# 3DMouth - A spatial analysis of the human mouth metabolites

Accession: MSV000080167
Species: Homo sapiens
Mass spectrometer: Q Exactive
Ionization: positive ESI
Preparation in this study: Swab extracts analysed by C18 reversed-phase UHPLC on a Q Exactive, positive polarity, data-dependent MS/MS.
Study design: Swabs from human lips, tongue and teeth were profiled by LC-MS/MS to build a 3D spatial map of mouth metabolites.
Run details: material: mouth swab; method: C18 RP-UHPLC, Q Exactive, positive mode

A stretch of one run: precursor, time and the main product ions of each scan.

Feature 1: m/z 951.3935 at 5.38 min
951.3934/1.000
155.0722/0.024
907.4037/0.018
219.0806/0.010
217.1102/0.009
759.3554/0.009
149.0724/0.008
908.4244/0.008
173.0826/0.008
543.2473/0.006

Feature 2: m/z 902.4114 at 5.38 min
155.0702/1.000
219.0763/0.498
217.1069/0.366
173.0808/0.361
111.0443/0.161
433.2067/0.136
389.1804/0.122
261.1329/0.116
156.0736/0.087
281.1128/0.076

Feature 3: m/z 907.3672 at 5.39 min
907.3671/1.000
155.0724/0.076
863.3723/0.032
217.1109/0.024
173.0832/0.024
219.0796/0.020
149.0726/0.018
111.0457/0.016
864.3984/0.015
123.0926/0.011

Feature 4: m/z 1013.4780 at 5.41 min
155.0702/1.000
259.1074/0.381
173.0808/0.234
111.0443/0.216
251.0799/0.210
361.1166/0.205
217.1069/0.175
193.0970/0.143
231.1125/0.131
303.1337/0.110

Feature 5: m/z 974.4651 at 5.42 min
155.0702/1.000
219.0763/0.467
217.1068/0.336
173.0808/0.336
111.0443/0.196
433.2071/0.157
261.1332/0.141
156.0736/0.105
281.1126/0.076
389.1800/0.065

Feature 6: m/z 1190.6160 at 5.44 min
155.0701/1.000
173.0807/0.313
217.1068/0.228
111.0442/0.175
89.0601/0.119
156.0734/0.077
83.0496/0.074
261.1329/0.070
137.0596/0.064
199.0962/0.056

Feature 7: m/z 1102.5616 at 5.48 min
155.0701/1.000
173.0807/0.309
217.1068/0.221
111.0443/0.165
89.0602/0.084
156.0735/0.076
83.0497/0.067
261.1329/0.066
137.0596/0.056
389.1798/0.049

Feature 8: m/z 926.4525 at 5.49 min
155.0701/1.000
173.0807/0.244
217.1068/0.221
111.0443/0.143
156.0735/0.093
83.0496/0.063
909.4315/0.058
433.2066/0.051
261.1328/0.049
389.1798/0.043

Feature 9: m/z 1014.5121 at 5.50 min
155.0702/1.000
173.0808/0.297
217.1069/0.229
111.0443/0.166
156.0736/0.084
83.0497/0.066
433.2067/0.053
389.1797/0.052
261.1331/0.050
89.0602/0.049

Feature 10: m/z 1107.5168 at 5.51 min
1107.5193/1.000
242.2844/0.110
155.0705/0.101
200.2373/0.100
217.1095/0.038
111.0453/0.023
173.0836/0.017
243.2907/0.017
675.3224/0.013
937.8508/0.013

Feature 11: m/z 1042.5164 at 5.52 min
155.0702/1.000
173.0808/0.290
217.1068/0.235
111.0443/0.178
156.0736/0.124
83.0505/0.096
89.0602/0.072
261.1326/0.064
433.2053/0.062
127.0755/0.053

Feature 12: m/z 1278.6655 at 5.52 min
155.0702/1.000
173.0808/0.276
217.1106/0.239
111.0444/0.201
89.0602/0.112
83.0505/0.080
137.0613/0.077
261.1376/0.076
127.0767/0.070
129.0564/0.060

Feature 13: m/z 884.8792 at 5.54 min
155.0701/1.000
452.1799/0.548
156.0735/0.313
452.6815/0.313
173.0807/0.180
111.0443/0.172
217.1068/0.169
867.4108/0.159
453.1824/0.103
157.0750/0.085

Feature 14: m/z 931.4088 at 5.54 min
931.4131/1.000
155.0701/0.173
173.0810/0.073
217.1070/0.064
111.0443/0.046
219.0757/0.045
156.0757/0.039
83.0505/0.021
220.0826/0.018
129.0560/0.017

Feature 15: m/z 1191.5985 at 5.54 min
155.0701/1.000
123.0806/0.240
217.1068/0.236
173.0807/0.223
111.0443/0.148
271.1437/0.140
865.4049/0.139
149.0709/0.123
156.0735/0.079
327.2061/0.065

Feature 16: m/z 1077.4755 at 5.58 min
155.0701/1.000
219.0762/0.345
149.0709/0.308
259.1074/0.298
217.1069/0.284
173.0808/0.256
193.0971/0.244
111.0443/0.222
365.1703/0.164
433.2063/0.082

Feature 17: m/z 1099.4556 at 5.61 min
1099.4568/1.000
155.0702/0.917
219.0763/0.347
173.0809/0.315
217.1068/0.301
111.0443/0.192
83.0499/0.086
433.2062/0.068
261.1382/0.067
389.1816/0.065

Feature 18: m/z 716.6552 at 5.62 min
155.0702/1.000
173.0809/0.385
111.0443/0.296
217.1071/0.291
149.0710/0.206
89.0602/0.185
103.0757/0.179
219.0770/0.144
156.0737/0.111
129.0561/0.097

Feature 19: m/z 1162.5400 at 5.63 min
155.0702/1.000
219.0762/0.369
217.1069/0.311
173.0808/0.251
111.0443/0.182
433.2064/0.123
156.0736/0.075
83.0497/0.073
261.1331/0.064
649.3060/0.060

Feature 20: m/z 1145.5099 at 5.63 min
155.0701/1.000
219.0762/0.344
217.1068/0.268
173.0808/0.252
111.0443/0.184
433.2065/0.088
83.0497/0.082
156.0735/0.080
127.0754/0.048
389.1800/0.047

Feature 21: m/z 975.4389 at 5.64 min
975.4390/1.000
155.0702/0.282
173.0806/0.072
217.1067/0.070
111.0457/0.049
156.0747/0.029
149.0725/0.021
123.0815/0.020
270.3198/0.018
649.3123/0.015

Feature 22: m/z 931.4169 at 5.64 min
931.4142/1.000
155.0701/0.914
173.0833/0.384
217.1071/0.320
219.0798/0.273
111.0455/0.236
156.0738/0.147
129.0564/0.106
261.1372/0.085
83.0505/0.083

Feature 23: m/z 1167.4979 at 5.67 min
1167.4937/1.000
155.0705/0.226
217.1089/0.041
174.0867/0.035
173.0825/0.035
156.0755/0.032
219.0789/0.030
251.0851/0.029
103.0766/0.028
572.8273/0.027

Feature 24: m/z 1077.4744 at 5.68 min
155.0701/1.000
219.0761/0.347
259.1074/0.345
149.0708/0.334
217.1068/0.318
173.0807/0.276
193.0970/0.257
111.0442/0.228
365.1702/0.173
433.2063/0.107

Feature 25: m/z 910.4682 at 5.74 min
155.0702/1.000
173.0833/0.292
217.1070/0.261
111.0443/0.190
208.1052/0.103
89.0602/0.088
156.0736/0.085
865.4080/0.077
129.0549/0.075
83.0505/0.075

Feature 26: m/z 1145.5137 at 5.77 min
155.0700/1.000
219.0761/0.363
217.1068/0.281
173.0807/0.258
111.0442/0.183
433.2061/0.093
83.0496/0.076
156.0734/0.074
261.1328/0.055
127.0753/0.049

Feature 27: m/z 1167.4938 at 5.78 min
1167.4932/1.000
155.0724/0.099
219.0798/0.040
156.0755/0.035
173.0833/0.032
111.0449/0.017
220.0818/0.011
594.2442/0.009
217.1080/0.008
700.7421/0.008

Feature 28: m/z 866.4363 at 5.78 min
155.0701/1.000
173.0807/0.423
217.1068/0.266
111.0443/0.241
849.4105/0.121
156.0735/0.092
389.1801/0.088
129.0546/0.077
83.0496/0.069
850.4133/0.067

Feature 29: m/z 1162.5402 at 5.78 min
155.0701/1.000
219.0762/0.404
217.1068/0.326
173.0808/0.275
111.0443/0.179
433.2064/0.132
261.1329/0.076
156.0735/0.074
83.0497/0.064
649.3057/0.058

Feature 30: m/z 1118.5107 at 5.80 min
155.0702/1.000
219.0763/0.415
217.1069/0.325
173.0808/0.303
111.0443/0.174
433.2065/0.098
270.3151/0.094
389.1799/0.085
156.0736/0.082
261.1330/0.078
